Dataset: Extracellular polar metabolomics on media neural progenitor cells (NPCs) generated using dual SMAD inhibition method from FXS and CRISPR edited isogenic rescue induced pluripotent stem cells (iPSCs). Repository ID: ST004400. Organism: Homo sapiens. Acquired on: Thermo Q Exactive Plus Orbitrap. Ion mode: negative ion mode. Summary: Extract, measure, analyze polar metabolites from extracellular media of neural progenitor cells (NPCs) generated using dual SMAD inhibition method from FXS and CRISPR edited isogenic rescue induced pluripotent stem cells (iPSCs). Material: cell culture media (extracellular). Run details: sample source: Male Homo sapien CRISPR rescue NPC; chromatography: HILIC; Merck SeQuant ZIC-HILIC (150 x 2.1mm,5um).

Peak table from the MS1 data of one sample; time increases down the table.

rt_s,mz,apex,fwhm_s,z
581,159.067,4.9e5,9,-
581,221.012,4.0e5,13,1
581,175.062,3.7e5,9,-
581,215.032,3.3e5,13,-
581,160.051,2.5e5,7,-
581,144.056,2.4e5,9,-
581,177.077,2.4e5,7,-
581,172.062,2.3e5,20,-
581,146.071,2.2e5,14,-
581,116.024,1.8e5,10,-
581,134.071,1.7e5,9,-
581,158.046,1.5e5,20,-
581,166.061,1.5e5,9,-
581,185.082,1.4e5,7,-
581,200.093,1.4e5,17,-
581,178.061,1.3e5,7,-
581,94.003,1.3e5,6,-
581,148.062,1.3e5,23,-
581,96.055,1.2e5,7,-
581,183.067,1.1e5,20,-
581,199.073,1.0e5,9,-
581,164.082,1.0e5,7,-
581,140.045,1.0e5,6,-
581,165.066,9.9e4,60,-
581,199.061,9.2e4,10,-
581,177.040,9.2e4,17,-
581,212.094,9.1e4,17,-
581,126.018,8.5e4,9,-
581,176.046,8.3e4,7,-
581,185.046,8.1e4,6,-
581,137.060,8.1e4,6,-
581,217.072,7.8e4,6,-
581,151.061,7.6e4,7,-
581,172.051,7.3e4,6,-
581,94.950,6.9e4,10,-
581,155.045,6.9e4,7,-
581,213.077,6.8e4,7,-
581,100.003,6.4e4,13,-
581,182.046,6.0e4,6,-
581,317.000,6.6e4,13,-
582,80.964,5.7e5,30,-
582,165.018,3.5e5,20,-
582,172.964,1.1e5,30,-
582,182.996,9.9e4,24,-
582,132.037,9.8e4,58,-
582,167.057,6.7e4,17,-
584,115.002,7.2e5,36,-
584,130.086,6.4e5,16,-
584,74.992,4.1e5,24,-
584,118.903,6.2e4,24,-
585,164.071,5.9e4,19,-
586,193.090,8.1e4,62,-
588,135.030,1.7e5,6,-
588,169.051,9.2e4,37,-
588,120.995,7.4e4,33,-
588,94.971,7.3e4,7,-
589,85.028,5.3e5,40,-
589,122.975,2.9e5,44,-
589,164.046,1.6e5,7,-
589,76.003,1.3e5,7,-
589,135.066,1.3e5,17,-
589,172.964,1.2e5,20,-
589,89.013,9.6e4,10,-
589,117.054,8.3e4,49,-
589,146.054,8.0e4,10,-
589,141.066,7.8e4,42,-
589,175.953,7.5e4,49,-
589,110.043,7.1e4,7,-
589,176.046,6.4e4,10,-
589,191.093,6.3e4,9,-
589,199.073,6.3e4,9,-
591,94.992,1.5e5,10,-
591,131.045,8.8e4,19,-
591,94.950,6.8e4,9,-
591,91.039,6.8e4,85,-
591,132.983,6.5e4,13,-
591,294.083,1.1e5,13,1
592,95.012,1.1e5,69,-
592,178.072,8.2e4,49,-
592,163.049,6.9e4,10,-
594,152.985,2.1e5,13,-
594,212.937,9.0e4,80,-
595,117.018,8.0e5,30,-
595,80.964,5.5e5,16,-
595,74.992,4.4e5,11,-
595,136.990,6.2e4,7,-
596,130.086,6.5e5,24,-
596,88.039,4.7e5,34,-
596,172.950,1.3e5,7,-
596,152.970,8.0e4,50,-
596,170.081,7.1e4,9,-
598,136.935,6.8e4,19,-
599,251.097,3.8e5,26,-
599,233.086,3.2e5,27,-
599,94.991,1.5e5,6,-
599,265.093,9.7e4,25,-
599,176.046,7.7e4,7,-
599,158.071,7.7e4,9,-
599,366.053,6.4e4,56,-
599,132.983,5.9e4,6,-
601,155.946,7.5e5,114,-
601,91.029,6.3e5,10,-
601,124.039,6.1e5,33,1
601,158.046,2.2e5,9,-
601,94.003,1.9e5,4,-
601,161.082,1.3e5,23,-
601,165.040,1.0e5,26,-
601,134.972,1.0e5,106,-
601,146.054,9.4e4,6,-
601,205.072,8.1e4,6,-
601,140.045,8.0e4,7,-
601,153.055,7.5e4,73,-
601,217.109,7.2e4,24,-
601,137.046,7.2e4,6,-
601,152.071,6.3e4,14,-
601,117.045,5.9e4,7,-
601,283.104,1.0e5,23,1
602,93.033,5.2e5,29,-
602,156.943,4.9e5,114,-
602,282.111,2.5e5,29,-
602,135.030,1.7e5,10,-
602,110.043,8.7e4,10,-
602,165.066,7.9e4,42,-
602,264.101,2.2e5,32,1
604,172.949,1.2e5,6,-
604,235.953,6.0e4,37,-
605,234.921,3.9e5,111,-
605,170.081,7.8e4,50,-
605,213.984,6.2e4,10,-
606,172.969,8.2e4,7,-
608,134.035,8.2e5,17,-
608,91.029,7.8e5,16,-
608,92.024,7.7e5,19,-
608,136.050,7.1e5,19,-
608,147.067,6.1e5,37,-
608,108.019,4.5e5,9,-
608,74.992,4.4e5,14,-
608,124.050,4.2e5,19,-
608,189.077,3.7e5,17,-
608,146.035,2.8e5,13,-
608,135.030,2.5e5,6,-
608,150.030,2.1e5,9,-
608,210.078,2.0e5,11,-
608,152.045,1.9e5,20,-
608,196.062,1.9e5,7,-
608,108.055,1.8e5,29,-
608,166.061,1.6e5,17,-
608,123.019,1.6e5,29,-
608,312.899,1.5e5,111,-
608,134.071,1.5e5,19,-
608,200.093,1.5e5,14,-
608,162.077,1.3e5,27,-
608,119.060,1.3e5,24,-
608,146.054,1.3e5,16,-
608,243.100,1.2e5,5,-
608,212.094,1.2e5,13,-
608,230.104,1.2e5,6,-
608,176.057,1.1e5,62,-
608,226.073,1.1e5,10,-
608,164.082,1.0e5,29,-
608,204.088,9.8e4,30,-
608,252.101,9.4e4,24,-
608,149.035,8.9e4,16,-
608,147.055,8.8e4,16,-
608,118.003,8.4e4,10,-
608,177.041,7.4e4,26,-
608,100.003,6.3e4,6,-
609,156.951,1.0e5,109,-
609,167.057,7.7e4,29,-
609,96.044,6.4e4,23,-
611,194.939,2.1e5,105,-
611,231.941,8.0e4,12,-
612,180.957,9.6e4,70,-
614,421.066,1.0e5,13,-
614,313.931,8.1e4,121,-
614,205.072,6.8e4,13,-
614,142.040,6.0e4,11,-
614,136.935,6.0e4,32,-
615,115.002,4.5e5,22,-
615,135.030,1.6e5,13,-
615,427.061,1.3e5,35,1
615,172.950,1.2e5,7,-
615,203.093,1.0e5,17,-
615,178.061,9.3e4,17,-
615,76.990,9.3e4,40,-
615,220.064,8.7e4,4,-
615,199.061,8.2e4,32,-
615,165.077,8.1e4,31,-
615,191.093,8.0e4,11,-
615,155.045,7.9e4,7,-
615,185.046,6.4e4,7,-
617,138.066,2.3e5,53,-
617,425.081,1.5e5,22,-
617,135.066,6.5e4,7,-
619,121.040,7.9e5,17,-
619,172.965,1.0e5,7,-
619,132.983,6.5e4,39,-
619,152.034,6.2e4,45,-
621,219.562,5.5e5,13,-
621,150.055,6.5e4,35,-
